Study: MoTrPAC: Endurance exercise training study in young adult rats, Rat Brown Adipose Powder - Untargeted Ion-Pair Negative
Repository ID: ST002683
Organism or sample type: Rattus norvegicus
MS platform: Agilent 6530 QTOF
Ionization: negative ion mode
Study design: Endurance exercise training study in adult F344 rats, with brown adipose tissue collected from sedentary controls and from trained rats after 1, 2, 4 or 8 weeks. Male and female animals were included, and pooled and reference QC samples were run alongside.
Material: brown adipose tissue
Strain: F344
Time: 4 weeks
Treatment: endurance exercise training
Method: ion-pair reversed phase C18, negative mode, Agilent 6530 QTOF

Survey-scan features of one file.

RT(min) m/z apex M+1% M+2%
5.71 523.030 3.9e3 - -
5.71 466.052 3.0e3 - -
5.71 516.007 2.8e3 - -
5.72 589.106 7.6e3 31 35
5.72 575.020 5.5e3 19 -
5.72 57.036 5.3e3 - -
5.72 668.100 5.1e3 37 -
5.72 525.044 5.0e3 38 -
5.72 115.921 4.3e3 - -
5.72 782.095 4.0e3 52 -
5.72 397.032 3.8e3 - -
5.72 100.934 3.2e3 - -
5.72 107.037 3.1e3 - -
5.72 462.032 2.8e3 - -
5.72 270.978 2.5e3 - -
5.72 85.030 2.5e3 - -
5.72 352.981 2.5e3 - -
5.72 479.953 2.4e3 - -
5.72 584.102 2.4e3 - -
5.72 451.010 2.4e3 - -
5.72 337.015 2.4e3 - -
5.72 181.012 2.4e3 - -
5.72 771.020 2.3e3 - -
5.72 424.079 2.2e3 - -
5.72 189.004 2.2e3 - -
5.72 359.010 2.2e3 - -
5.72 538.019 2.0e3 - -
5.72 738.201 2.0e3 - -
5.72 686.023 1.9e3 - -
5.74 141.017 8.3e3 - -
5.74 302.067 7.4e3 - -
5.74 399.028 7.1e3 - -
5.74 132.924 6.8e3 - -
5.74 521.045 6.3e3 29 -
5.74 475.010 5.6e3 25 -
5.74 384.027 4.7e3 - -
5.74 312.096 4.5e3 - -
5.74 557.014 3.7e3 - -
5.74 464.033 3.4e3 - -
5.74 124.008 3.3e3 - -
5.74 434.991 3.0e3 - -
5.74 597.033 3.0e3 - -
5.74 552.982 2.9e3 - -
5.74 304.064 2.8e3 - -
5.74 521.962 2.4e3 - -
5.74 481.031 2.2e3 - -
5.74 510.970 2.1e3 - -
5.74 509.966 2.0e3 - -
5.76 130.945 8.9e3 - -
5.76 554.985 3.3e3 40 -
5.76 471.106 2.4e3 - -
5.76 578.028 2.1e3 - -
5.76 370.953 2.1e3 - -
5.76 639.020 2.1e3 - -
5.76 531.127 1.8e3 - -
5.77 481.950 4.1e3 38 30
5.77 267.935 2.8e3 - -
5.79 422.932 3.2e3 - -
5.81 263.994 2.2e3 - -
5.81 462.923 1.9e3 - -
5.81 422.995 1.9e3 - -
5.82 217.003 7.7e3 - -
5.82 251.975 2.5e3 - -
5.84 365.919 4.4e3 - -
5.87 236.973 1.9e3 - -
5.89 234.977 5.0e3 - -
5.89 119.036 2.8e3 - -
5.89 103.921 2.1e3 - -
5.89 321.964 2.1e3 - -
5.91 102.977 8.1e3 - -
5.91 308.100 7.1e3 - -
5.91 500.127 2.5e3 - -
5.92 591.179 4.8e3 - -
5.92 437.071 4.1e3 - -
5.92 455.082 2.3e3 - -
5.92 228.945 2.1e3 - -
5.92 290.946 1.9e3 - -
5.94 209.031 9.8e3 - -
5.94 447.960 9.3e3 28 -
5.94 129.020 8.4e3 - -
5.94 787.838 7.1e3 - -
5.94 87.010 6.4e3 - -
5.94 401.057 5.5e3 - -
5.94 343.020 4.7e3 - -
5.94 462.980 3.5e3 - -
5.94 383.047 3.2e3 - -
5.94 185.013 3.2e3 - -
5.94 163.025 2.9e3 - -
5.94 419.069 2.6e3 - -
5.94 196.896 2.4e3 - -
5.94 674.897 2.3e3 - -
5.95 680.044 7.7e3 - -
5.95 857.700 4.0e3 - -
5.95 316.034 3.8e3 - -
5.95 57.036 2.9e3 - -
5.95 484.091 2.3e3 - -
5.95 414.857 2.3e3 - -
5.95 288.998 2.1e3 - -
5.95 986.605 1.9e3 - -
5.97 488.878 9.5e3 - -
5.97 428.849 6.6e3 - -
5.97 586.854 4.7e3 - -
5.97 544.797 4.6e3 - -
5.97 285.023 3.8e3 - -
5.97 642.773 3.3e3 - -
5.97 448.817 2.1e3 - -
5.97 546.795 1.9e3 - -
5.99 446.820 6.9e3 - -
5.99 618.161 6.0e3 - -
5.99 716.139 3.7e3 - -
5.99 510.860 3.5e3 - -
5.99 101.025 3.3e3 - -
5.99 590.095 3.1e3 - -
6.00 216.929 9.2e3 - -
6.00 842.737 7.6e3 - -
6.00 728.794 5.7e3 - -
6.00 762.732 5.3e3 - -
6.00 611.145 4.2e3 - -
6.00 764.731 3.3e3 - -
6.00 860.709 3.2e3 - -
6.00 664.756 3.2e3 - -
6.00 836.097 3.2e3 - -
6.00 319.827 2.7e3 - -
6.00 346.297 2.3e3 - -
6.00 980.667 2.2e3 - -
6.00 956.678 2.0e3 - -
6.00 1017.960 2.0e3 - -
6.02 646.784 6.5e3 - -
6.02 388.067 3.8e3 - -
6.02 290.089 2.8e3 - -
6.02 198.919 2.7e3 - -
6.02 882.692 2.6e3 - -
6.02 848.752 2.5e3 - -
6.04 864.719 4.7e3 - -
6.04 962.697 3.1e3 - -
6.05 434.865 6.1e3 - -
6.05 458.009 5.5e3 40 -
6.05 652.800 5.0e3 - -
6.05 750.776 5.0e3 - -
6.05 766.743 4.1e3 - -
6.05 457.013 2.9e3 - -
6.05 99.926 2.9e3 - -
6.05 336.888 2.7e3 - -
6.05 668.764 2.3e3 - -
6.05 554.822 2.1e3 - -
6.07 137.892 4.9e3 - -
6.07 548.808 2.8e3 - -
6.09 132.901 7.0e3 - -
6.09 72.944 5.7e3 - -
6.14 399.949 8.7e3 29 70
6.14 474.004 2.0e3 28 15
6.19 955.972 8.6e3 26 37
6.19 153.869 4.1e3 - -
6.20 155.866 3.5e3 - -
6.22 436.944 3.0e3 35 88
6.24 70.947 9.4e3 - -
6.29 59.014 3.5e3 - -
6.30 217.004 6.3e3 - -
6.30 299.006 2.6e3 - -
6.30 276.942 2.3e3 - -
6.30 374.992 1.9e3 - -
6.32 116.929 5.1e3 - -
6.32 639.011 4.2e3 17 -
6.32 341.026 3.7e3 - -
6.32 378.982 3.4e3 - -
6.32 356.998 3.3e3 - -
6.32 316.981 2.8e3 - -
6.34 371.036 8.9e3 - -
6.34 541.034 5.0e3 17 -
6.34 329.017 2.8e3 - -
6.35 801.064 3.5e3 28 -
6.37 358.948 3.5e3 - -
6.37 477.032 3.1e3 17 -
6.44 313.052 7.0e3 25 -
6.44 1017.974 6.0e3 - -
6.44 982.995 4.8e3 - -
6.44 425.066 4.8e3 19 -
6.44 406.317 4.5e3 23 -
6.44 325.008 3.0e3 - -
6.44 965.999 2.5e3 - -
6.44 310.045 2.1e3 - -
6.44 240.049 2.0e3 - -
6.44 204.048 2.0e3 - -
6.45 277.024 6.9e3 - -
6.45 389.038 6.4e3 18 -
6.45 359.027 5.2e3 - -
6.45 346.990 5.2e3 - -
6.45 531.062 4.5e3 15 -
6.45 314.981 3.8e3 - -
6.45 426.994 3.8e3 - -
6.45 128.035 3.3e3 - -
6.45 395.054 3.1e3 - -
6.45 437.021 2.9e3 - -
6.45 501.052 2.9e3 - -
6.45 458.061 2.3e3 - -
6.45 348.984 2.1e3 - -
6.45 433.008 2.0e3 - -
6.45 422.058 1.9e3 - -
6.47 247.014 6.7e3 - -
6.47 316.980 4.6e3 - -
